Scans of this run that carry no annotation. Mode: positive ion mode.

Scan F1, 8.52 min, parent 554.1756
strong (>30%): 223.0632 225.0453 285.0090 299.0625 311.2938 355.0693 356.0699 550.6312 551.6335 552.6369

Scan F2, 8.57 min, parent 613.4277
strong (>30%): 613.4288
medium (5-30%): 255.2298 283.2608 311.2914 610.5737 611.5866
weak (<5%): 244.8522

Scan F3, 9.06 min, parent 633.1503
strong (>30%): 633.1497
medium (5-30%): 355.0674 357.0689
weak (<5%): 223.0632 224.0618 225.0590 283.2620 299.0615 301.0587 356.0701

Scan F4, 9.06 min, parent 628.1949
strong (>30%): 223.0634 285.0101 299.0618 355.0706 356.0726
medium (5-30%): 225.0438 267.0003 357.0683 359.0291 371.0996

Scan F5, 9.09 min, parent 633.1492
strong (>30%): 633.1500
medium (5-30%): 223.0634 283.2621 355.0770 357.0685 358.0694
weak (<5%): 281.0542 301.0630 356.0727 373.0995

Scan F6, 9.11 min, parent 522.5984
strong (>30%): 522.5981
weak (<5%): 507.4159

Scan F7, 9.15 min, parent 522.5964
strong (>30%): 522.5965

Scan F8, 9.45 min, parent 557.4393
strong (>30%): 557.4401
medium (5-30%): 184.8905 283.2839
weak (<5%): 281.2586 282.2798 284.8113 554.6413

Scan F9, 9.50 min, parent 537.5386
strong (>30%): 282.2794
medium (5-30%): 184.8901 256.2633 281.2968 283.2846 299.3048 318.7943 355.0676

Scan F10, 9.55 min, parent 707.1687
strong (>30%): 707.1682
medium (5-30%): 355.0714 357.0680
weak (<5%): 223.0630 225.0618 285.0088 299.0639 343.0155 356.0679 431.0844

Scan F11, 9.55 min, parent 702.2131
strong (>30%): 223.0635 285.0100 299.0620 341.0188 355.0691 356.0717 357.0688 359.0278
medium (5-30%): 371.1009 429.0873

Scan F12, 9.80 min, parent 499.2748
strong (>30%): 499.2743
medium (5-30%): 162.9088 497.3615
weak (<5%): 497.2426

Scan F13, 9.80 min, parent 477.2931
strong (>30%): 253.0426 309.1035 365.1684
medium (5-30%): 147.1177 254.0475 271.0522 310.1116 327.1116 366.1715 461.2578

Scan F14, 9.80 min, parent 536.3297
strong (>30%): 253.0417 282.2803 309.1053 365.1671
medium (5-30%): 281.2944 283.2798 299.2992 310.1074 366.1687 499.2777

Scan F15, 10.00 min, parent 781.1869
strong (>30%): 781.1874
medium (5-30%): 223.0627 299.0620 355.0707 356.0701 357.0685 359.0312 431.0898
weak (<5%): 360.0336 361.0277

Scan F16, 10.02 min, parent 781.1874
strong (>30%): 781.1875
medium (5-30%): 286.0105 355.0706 356.0681 357.0676 373.0971
weak (<5%): 283.0474 299.0660 361.0246 371.1004

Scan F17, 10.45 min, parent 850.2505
strong (>30%): 299.0627 355.0695 356.0712 371.1013
medium (5-30%): 223.0642 281.0504 341.0183 357.0697 359.0298 429.0883

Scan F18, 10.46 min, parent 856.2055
strong (>30%): 355.0688 356.0691 856.2066
medium (5-30%): 285.0092 299.0619 357.0681 358.0672 359.0356 361.0293 373.0970

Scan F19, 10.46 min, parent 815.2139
strong (>30%): 239.0955 281.0504 299.0597 355.0710 356.0708
medium (5-30%): 149.0453 225.0445 285.0128 300.0598 359.0280

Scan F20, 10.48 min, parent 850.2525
strong (>30%): 299.0622 355.0697 356.0695 359.0294 371.1005
medium (5-30%): 223.0634 281.0515 285.0096 357.0663 429.0877

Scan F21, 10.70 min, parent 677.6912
strong (>30%): 184.1334 677.6899
medium (5-30%): 138.1284 166.1218 242.2841 270.3168 407.3953 408.3891 435.4330 436.4278

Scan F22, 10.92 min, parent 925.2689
strong (>30%): 355.0696 356.0710 359.0309 371.1019 429.0886 922.0134
medium (5-30%): 223.0653 299.0626 357.0688 430.0903

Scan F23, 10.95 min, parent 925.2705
strong (>30%): 355.0691 359.0296 371.1018 429.0879 922.0053
medium (5-30%): 299.0621 356.0710 357.0668 372.1005 445.1209

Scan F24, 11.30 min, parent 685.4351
strong (>30%): 685.4357
weak (<5%): 683.4316

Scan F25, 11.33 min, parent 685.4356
strong (>30%): 685.4360

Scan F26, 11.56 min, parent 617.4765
strong (>30%): 559.5173 560.5179
medium (5-30%): 540.0063 561.5262 615.5753
weak (<5%): 477.9827 558.0118 559.4077 559.4562

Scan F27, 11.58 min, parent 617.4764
strong (>30%): 559.5168 560.5192
medium (5-30%): 540.0073 561.5222 615.5820

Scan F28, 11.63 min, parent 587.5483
strong (>30%): 587.5461
medium (5-30%): 585.4720

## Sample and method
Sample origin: Acinonyx jubatus
MS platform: maXis
Preparation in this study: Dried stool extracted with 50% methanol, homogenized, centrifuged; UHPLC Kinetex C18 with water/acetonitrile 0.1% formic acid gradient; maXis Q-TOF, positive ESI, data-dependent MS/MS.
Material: feces
Health: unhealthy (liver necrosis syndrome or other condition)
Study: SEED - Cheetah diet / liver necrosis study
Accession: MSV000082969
